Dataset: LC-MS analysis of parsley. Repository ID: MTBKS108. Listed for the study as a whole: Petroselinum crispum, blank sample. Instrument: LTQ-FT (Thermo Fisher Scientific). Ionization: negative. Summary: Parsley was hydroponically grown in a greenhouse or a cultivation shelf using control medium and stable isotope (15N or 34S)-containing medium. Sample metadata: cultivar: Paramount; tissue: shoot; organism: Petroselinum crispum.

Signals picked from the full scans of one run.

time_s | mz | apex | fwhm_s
711 | 147.0558 | 6.7e4 | 14
711 | 629.2453 | 3.8e4 | 14
711 | 147.0563 | 2.8e4 | 14
711 | 387.1145 | 2.4e4 | 22
711 | 585.2351 | 2.0e4 | 12
714 | 741.3308 | 3.6e4 | 12
714 | 341.1092 | 3.0e4 | 16
714 | 287.1297 | 2.7e4 | 14
714 | 651.3755 | 2.7e4 | 9
714 | 398.2190 | 2.5e4 | 11
714 | 539.2894 | 2.1e4 | 9
714 | 294.1224 | 2.1e4 | 14
714 | 488.1755 | 1.7e4 | 16
714 | 639.2744 | 1.7e4 | 11
716 | 417.1512 | 5.4e4 | 11
716 | 385.1874 | 1.9e4 | 14
720 | 399.2031 | 4.5e4 | 8
720 | 195.0507 | 3.1e4 | 6
720 | 387.1406 | 2.4e4 | 13
722 | 417.1382 | 2.0e4 | 10
722 | 345.1039 | 1.9e4 | 12
722 | 651.2240 | 1.8e4 | 12
722 | 225.0610 | 1.8e4 | 8
724 | 489.1591 | 7.4e4 | 16
724 | 195.0511 | 4.7e4 | 24
724 | 399.1900 | 4.3e4 | 10
724 | 405.1428 | 4.0e4 | 10
724 | 417.1250 | 3.7e4 | 10
724 | 237.0612 | 3.2e4 | 10
724 | 387.1275 | 2.6e4 | 12
724 | 375.1145 | 2.2e4 | 16
724 | 355.0883 | 2.1e4 | 38
724 | 333.0492 | 2.1e4 | 10
724 | 535.1515 | 1.8e4 | 10
726 | 651.2112 | 5.8e4 | 12
726 | 147.0427 | 5.4e4 | 16
726 | 195.0507 | 5.4e4 | 14
726 | 215.0329 | 3.7e4 | 12
726 | 215.0325 | 3.6e4 | 14
726 | 395.0962 | 3.0e4 | 10
726 | 237.0614 | 2.8e4 | 27
726 | 147.0433 | 2.1e4 | 14
726 | 277.0333 | 2.0e4 | 10
728 | 225.0616 | 7.4e4 | 24
731 | 405.1249 | 3.1e4 | 16
731 | 181.0712 | 2.4e4 | 8
731 | 227.0770 | 2.3e4 | 8
733 | 329.1220 | 8.9e4 | 16
735 | 217.0487 | 5.3e4 | 14
735 | 377.1299 | 2.1e4 | 16
737 | 181.0713 | 8.5e4 | 10
737 | 217.0481 | 3.8e4 | 18
737 | 399.1273 | 2.6e4 | 16
739 | 225.0619 | 6.1e4 | 26
739 | 195.0513 | 4.1e4 | 16
739 | 165.0402 | 2.5e4 | 16
739 | 581.5828 | 2.4e4 | 12
739 | 650.0025 | 2.1e4 | 8
739 | 613.8917 | 1.7e4 | 12
741 | 347.1194 | 3.5e4 | 12
743 | 181.0721 | 8.1e4 | 16
743 | 409.1562 | 4.8e4 | 12
743 | 529.1303 | 2.6e4 | 10
743 | 239.0773 | 2.2e4 | 14
743 | 613.9121 | 2.0e4 | 28
745 | 733.2608 | 5.6e4 | 8
745 | 537.1673 | 3.7e4 | 16
745 | 491.1877 | 3.1e4 | 10
745 | 687.2554 | 2.6e4 | 8
745 | 873.2602 | 2.6e4 | 8
745 | 1033.2967 | 2.3e4 | 8
745 | 731.2456 | 1.9e4 | 10
745 | 690.6482 | 1.8e4 | 26
747 | 503.1621 | 7.4e4 | 18
747 | 893.2980 | 4.4e4 | 10
747 | 523.1678 | 3.8e4 | 27
747 | 441.1016 | 3.4e4 | 12
747 | 379.1014 | 3.2e4 | 10
747 | 239.0777 | 2.5e4 | 8
747 | 581.5912 | 2.5e4 | 14
747 | 526.2032 | 2.4e4 | 18
747 | 207.0510 | 2.2e4 | 22
747 | 835.3061 | 2.2e4 | 8
747 | 785.2326 | 1.8e4 | 12
749 | 347.1198 | 6.3e4 | 16
749 | 699.2199 | 5.5e4 | 14
749 | 539.1390 | 5.3e4 | 19
749 | 419.1407 | 5.0e4 | 24
749 | 583.2092 | 3.4e4 | 10
749 | 995.3432 | 3.1e4 | 10
749 | 539.1832 | 2.5e4 | 10
749 | 945.2703 | 2.4e4 | 16
749 | 697.2042 | 2.2e4 | 16
749 | 207.0513 | 1.9e4 | 21
749 | 859.2576 | 1.8e4 | 12
751 | 1013.2364 | 8.4e4 | 14
751 | 601.1378 | 6.6e4 | 19
751 | 243.0493 | 5.4e4 | 17
751 | 237.0620 | 5.2e4 | 29
751 | 509.0666 | 5.0e4 | 24
751 | 743.2469 | 3.1e4 | 12
751 | 1027.3371 | 2.7e4 | 19
751 | 1155.3825 | 2.6e4 | 10
751 | 581.6019 | 2.5e4 | 28
751 | 853.1988 | 2.4e4 | 8
751 | 273.0596 | 1.8e4 | 12
752 | 771.0517 | 2.3e4 | 17
752 | 1053.3378 | 2.2e4 | 16
752 | 1043.3085 | 1.7e4 | 14
755 | 1173.2739 | 9.6e4 | 12
755 | 683.2047 | 9.2e4 | 19
755 | 165.0408 | 5.3e4 | 21
755 | 1187.3753 | 4.0e4 | 12
755 | 406.1054 | 3.9e4 | 10
755 | 1245.4025 | 3.3e4 | 12
755 | 526.2113 | 2.7e4 | 28
755 | 650.0201 | 2.5e4 | 22
755 | 1105.3087 | 2.4e4 | 12
755 | 713.2367 | 2.2e4 | 12
755 | 843.1798 | 2.2e4 | 19
755 | 1013.3436 | 2.2e4 | 15
755 | 1215.3905 | 2.0e4 | 15
755 | 1085.3641 | 1.9e4 | 14
755 | 613.9012 | 1.9e4 | 28
755 | 566.1582 | 1.8e4 | 12
755 | 480.4547 | 1.8e4 | 18
757 | 1173.3800 | 4.4e4 | 11
757 | 1011.2203 | 3.8e4 | 17
757 | 1413.4429 | 2.9e4 | 11
757 | 1025.3219 | 2.1e4 | 17
757 | 345.1043 | 1.9e4 | 11
757 | 1011.3275 | 1.9e4 | 13
759 | 771.1581 | 6.3e4 | 15
759 | 639.1996 | 5.5e4 | 25
759 | 165.0403 | 4.6e4 | 27
759 | 881.2764 | 4.0e4 | 13
761 | 851.1831 | 2.1e4 | 24
761 | 611.1218 | 2.0e4 | 22
761 | 609.1060 | 1.7e4 | 25
761 | 521.1524 | 1.7e4 | 24
761 | 526.2301 | 1.7e4 | 16
763 | 479.1623 | 8.0e4 | 14
763 | 719.2234 | 5.5e4 | 22
763 | 721.2386 | 3.2e4 | 16
766 | 551.1838 | 7.2e4 | 18
766 | 691.2282 | 1.8e4 | 12
766 | 479.0558 | 1.8e4 | 16
768 | 375.0913 | 7.2e4 | 7
768 | 1253.4095 | 6.3e4 | 14
768 | 449.1517 | 1.8e4 | 16
770 | 521.1730 | 3.0e4 | 20
770 | 875.2292 | 1.8e4 | 12
773 | 519.1572 | 4.2e4 | 9
773 | 347.0966 | 4.0e4 | 13
773 | 811.2359 | 2.6e4 | 16
773 | 879.2602 | 2.6e4 | 9
773 | 477.0403 | 2.5e4 | 9
775 | 579.1785 | 8.1e4 | 11
775 | 689.2129 | 4.7e4 | 11
775 | 819.1562 | 3.1e4 | 7
775 | 651.1164 | 3.0e4 | 13
775 | 993.2332 | 2.4e4 | 9
775 | 277.0960 | 1.9e4 | 11
775 | 608.9993 | 1.7e4 | 9
777 | 609.1892 | 7.0e4 | 8
777 | 961.3288 | 6.2e4 | 8
777 | 781.2044 | 4.6e4 | 8
777 | 1251.3907 | 4.3e4 | 8
777 | 1303.4481 | 3.3e4 | 6
777 | 951.3051 | 3.1e4 | 8
777 | 535.1523 | 2.8e4 | 14
777 | 207.0514 | 2.8e4 | 22
777 | 781.1888 | 2.7e4 | 8
777 | 439.0864 | 2.7e4 | 11
777 | 1059.3254 | 2.6e4 | 8
777 | 921.2951 | 2.4e4 | 10
777 | 863.2691 | 2.1e4 | 8
777 | 699.2208 | 1.9e4 | 10
777 | 1053.3376 | 1.8e4 | 8
777 | 1123.3185 | 1.8e4 | 6
777 | 777.2288 | 1.8e4 | 10
779 | 1033.3000 | 7.0e4 | 8
779 | 819.2630 | 6.5e4 | 8
779 | 1161.3803 | 2.4e4 | 8
779 | 405.0939 | 2.0e4 | 25
781 | 729.2031 | 5.5e4 | 25
781 | 581.6151 | 2.5e4 | 12
781 | 526.2237 | 2.2e4 | 14
781 | 480.4663 | 1.7e4 | 10
781 | 673.1978 | 1.7e4 | 12
783 | 650.0371 | 2.2e4 | 19
783 | 613.9249 | 1.9e4 | 25
787 | 581.5891 | 3.4e4 | 21
787 | 377.0862 | 3.4e4 | 33
787 | 526.1972 | 3.2e4 | 8
787 | 480.4416 | 2.4e4 | 11
789 | 387.1090 | 2.2e4 | 23
789 | 729.1906 | 2.1e4 | 20
789 | 1071.3034 | 2.0e4 | 19
791 | 1413.4671 | 2.3e4 | 19
791 | 613.9137 | 2.1e4 | 33
791 | 690.6485 | 2.0e4 | 35
794 | 727.2156 | 3.4e4 | 23
794 | 736.6752 | 2.0e4 | 18
796 | 526.2209 | 2.4e4 | 11
796 | 1381.2558 | 1.9e4 | 19
798 | 207.0511 | 3.6e4 | 19
798 | 650.0229 | 2.8e4 | 35
798 | 533.1371 | 1.8e4 | 17
800 | 719.2026 | 8.7e4 | 21
800 | 1233.4010 | 8.4e4 | 14
800 | 1074.3269 | 5.3e4 | 14
800 | 903.2674 | 4.7e4 | 17
800 | 732.2088 | 3.4e4 | 13
800 | 207.0515 | 3.3e4 | 12
800 | 1245.3859 | 3.2e4 | 15
800 | 526.2156 | 2.9e4 | 31
800 | 650.0297 | 2.6e4 | 10
800 | 813.1921 | 1.9e4 | 13
803 | 933.2942 | 8.9e4 | 12
803 | 591.1781 | 6.2e4 | 12
803 | 1061.3196 | 3.6e4 | 13
803 | 1275.4115 | 2.1e4 | 12
804 | 909.2700 | 8.1e4 | 10
804 | 551.1833 | 6.3e4 | 11
804 | 439.0766 | 5.6e4 | 38
804 | 192.0591 | 4.5e4 | 8
804 | 781.2050 | 4.5e4 | 16
804 | 1053.3366 | 4.2e4 | 11
804 | 1123.3155 | 3.3e4 | 14
804 | 526.2093 | 2.9e4 | 33
804 | 635.1214 | 2.6e4 | 5
804 | 845.2775 | 2.0e4 | 14
804 | 579.1784 | 2.0e4 | 18
804 | 373.1353 | 1.7e4 | 8
806 | 781.1891 | 5.6e4 | 28
806 | 711.2199 | 4.3e4 | 11
806 | 1155.3525 | 2.1e4 | 9
806 | 399.1148 | 1.8e4 | 16
808 | 1105.3059 | 9.7e4 | 22
808 | 1379.4575 | 6.0e4 | 9
808 | 650.0517 | 4.1e4 | 6
808 | 1447.4224 | 2.4e4 | 13
808 | 713.2361 | 2.0e4 | 11
808 | 984.2941 | 1.9e4 | 7
810 | 503.1619 | 6.2e4 | 20
810 | 925.2430 | 5.7e4 | 16
810 | 531.1570 | 5.6e4 | 20
810 | 1267.3598 | 5.3e4 | 13
810 | 601.1294 | 3.1e4 | 16
810 | 480.4497 | 2.9e4 | 30
810 | 943.2430 | 2.3e4 | 11
812 | 581.5942 | 5.6e4 | 8
812 | 526.2021 | 5.4e4 | 13
812 | 650.0141 | 5.0e4 | 16
812 | 613.9045 | 4.5e4 | 26
812 | 480.4454 | 4.3e4 | 16
812 | 1381.2380 | 3.7e4 | 28
812 | 690.6385 | 3.6e4 | 9
812 | 736.6814 | 3.5e4 | 8
812 | 850.0091 | 2.8e4 | 20
812 | 1105.0036 | 2.7e4 | 28
812 | 565.1619 | 2.6e4 | 20
812 | 409.2707 | 2.2e4 | 16
812 | 789.2968 | 2.1e4 | 28
812 | 693.2090 | 2.0e4 | 10
812 | 381.0452 | 1.9e4 | 9
812 | 334.8577 | 1.9e4 | 16
812 | 1004.5548 | 1.8e4 | 24
814 | 1106.3096 | 4.5e4 | 20
814 | 613.8950 | 3.6e4 | 13
814 | 442.0125 | 2.5e4 | 18
814 | 850.0190 | 2.5e4 | 47
814 | 552.5178 | 2.2e4 | 55
814 | 1227.7764 | 1.9e4 | 30
816 | 526.2205 | 4.9e4 | 10
816 | 581.6048 | 4.8e4 | 20
816 | 480.4636 | 3.7e4 | 14
816 | 552.5290 | 2.9e4 | 12
816 | 1105.0328 | 2.7e4 | 16
816 | 736.6997 | 2.6e4 | 10
816 | 381.1041 | 2.4e4 | 12
816 | 442.0294 | 2.4e4 | 14
816 | 409.2850 | 2.3e4 | 8
816 | 334.8704 | 1.9e4 | 16
818 | 665.2141 | 9.3e4 | 20
818 | 605.1568 | 7.9e4 | 14
818 | 581.6183 | 3.2e4 | 12
818 | 526.2263 | 3.1e4 | 12
818 | 1007.3295 | 2.8e4 | 15
818 | 480.4710 | 2.5e4 | 10
818 | 613.9280 | 2.1e4 | 16
818 | 179.0557 | 1.7e4 | 12
820 | 191.0579 | 3.0e4 | 15
820 | 723.2190 | 2.1e4 | 10
820 | 581.5763 | 2.0e4 | 15
820 | 993.2098 | 2.0e4 | 8
822 | 613.9132 | 2.5e4 | 33
822 | 736.6887 | 2.1e4 | 8
822 | 690.6459 | 1.9e4 | 18
824 | 751.1898 | 4.5e4 | 10
824 | 615.1801 | 3.5e4 | 10
824 | 526.2051 | 3.2e4 | 12
824 | 637.2191 | 2.9e4 | 10
824 | 545.1722 | 2.4e4 | 14
824 | 1093.3064 | 2.0e4 | 10
826 | 371.1197 | 8.5e4 | 16
826 | 179.0559 | 7.0e4 | 10
826 | 179.0564 | 4.8e4 | 18
826 | 387.1144 | 4.4e4 | 8
826 | 409.0756 | 4.1e4 | 10
826 | 863.2868 | 3.4e4 | 10
826 | 697.2380 | 2.4e4 | 10
828 | 209.0660 | 3.2e4 | 10
830 | 489.1827 | 6.9e4 | 9
830 | 781.2031 | 4.8e4 | 9
830 | 439.0861 | 4.6e4 | 9
830 | 341.1092 | 4.5e4 | 11
830 | 519.1929 | 2.2e4 | 9
830 | 1123.3104 | 1.9e4 | 18
830 | 491.1616 | 1.7e4 | 11
832 | 893.2980 | 8.8e4 | 10
832 | 799.2112 | 7.9e4 | 11
832 | 609.1885 | 7.8e4 | 12
832 | 267.0724 | 3.4e4 | 10
832 | 383.0834 | 1.9e4 | 15
834 | 537.2037 | 9.3e4 | 8
834 | 457.0967 | 6.9e4 | 8
834 | 807.2528 | 4.5e4 | 11
834 | 433.1200 | 3.9e4 | 10
834 | 625.2196 | 3.4e4 | 8
834 | 477.1461 | 3.3e4 | 8
834 | 353.1091 | 3.0e4 | 10
834 | 567.1544 | 2.6e4 | 11
834 | 650.0366 | 2.6e4 | 25
834 | 389.1304 | 2.5e4 | 10
834 | 577.2118 | 2.4e4 | 8
834 | 613.9242 | 2.3e4 | 27
834 | 845.2769 | 1.9e4 | 10
834 | 480.4633 | 1.9e4 | 21
834 | 849.3073 | 1.9e4 | 8
834 | 565.1984 | 1.8e4 | 8
834 | 1025.3395 | 1.7e4 | 12
836 | 563.1829 | 7.7e4 | 11
836 | 813.2508 | 6.7e4 | 6
836 | 771.2401 | 6.4e4 | 8
836 | 1107.3451 | 5.8e4 | 8
836 | 601.1295 | 5.7e4 | 9
836 | 945.2931 | 4.0e4 | 6
836 | 857.2776 | 3.3e4 | 11
836 | 581.6147 | 3.1e4 | 23
836 | 1381.3043 | 2.4e4 | 16
836 | 741.2290 | 1.9e4 | 6
836 | 480.4797 | 1.8e4 | 13
838 | 769.2240 | 8.6e4 | 6
838 | 815.2670 | 7.6e4 | 6
838 | 947.3084 | 7.5e4 | 6
838 | 841.2449 | 6.6e4 | 7
838 | 637.1832 | 5.4e4 | 9
838 | 1147.3404 | 3.9e4 | 9
838 | 581.6242 | 3.5e4 | 11
838 | 1123.3401 | 3.4e4 | 9
838 | 526.2334 | 3.2e4 | 11
838 | 650.0488 | 3.1e4 | 11
838 | 547.1516 | 3.1e4 | 8
838 | 961.2871 | 2.8e4 | 9
838 | 613.9361 | 2.7e4 | 6
838 | 475.1304 | 2.7e4 | 6
838 | 480.4703 | 2.1e4 | 20
838 | 297.1196 | 1.8e4 | 11
838 | 985.2880 | 1.8e4 | 7
840 | 943.2762 | 9.4e4 | 7
840 | 737.2347 | 5.1e4 | 9
840 | 649.1830 | 4.3e4 | 7
840 | 845.1111 | 3.9e4 | 9
840 | 473.1511 | 3.9e4 | 11
840 | 1225.3714 | 3.8e4 | 5
840 | 527.0730 | 3.5e4 | 7
840 | 871.2556 | 2.8e4 | 11
840 | 1211.3921 | 2.7e4 | 5
840 | 351.0411 | 2.6e4 | 5
840 | 607.1725 | 2.6e4 | 22
840 | 941.2600 | 1.9e4 | 5
840 | 663.1972 | 1.9e4 | 9
840 | 913.2676 | 1.7e4 | 11
841 | 603.1411 | 9.1e4 | 11
841 | 513.1097 | 8.1e4 | 9
841 | 647.1518 | 7.2e4 | 7
841 | 915.2670 | 5.8e4 | 9
841 | 739.2136 | 5.2e4 | 11
841 | 497.1146 | 5.0e4 | 9
841 | 957.2568 | 4.6e4 | 7
841 | 581.5968 | 4.4e4 | 11
841 | 1021.1430 | 4.3e4 | 9
841 | 675.1620 | 4.3e4 | 9
841 | 526.2085 | 3.9e4 | 9
841 | 981.2561 | 3.7e4 | 7
841 | 650.0188 | 3.7e4 | 11
841 | 929.2460 | 3.6e4 | 7
841 | 635.2034 | 3.5e4 | 7
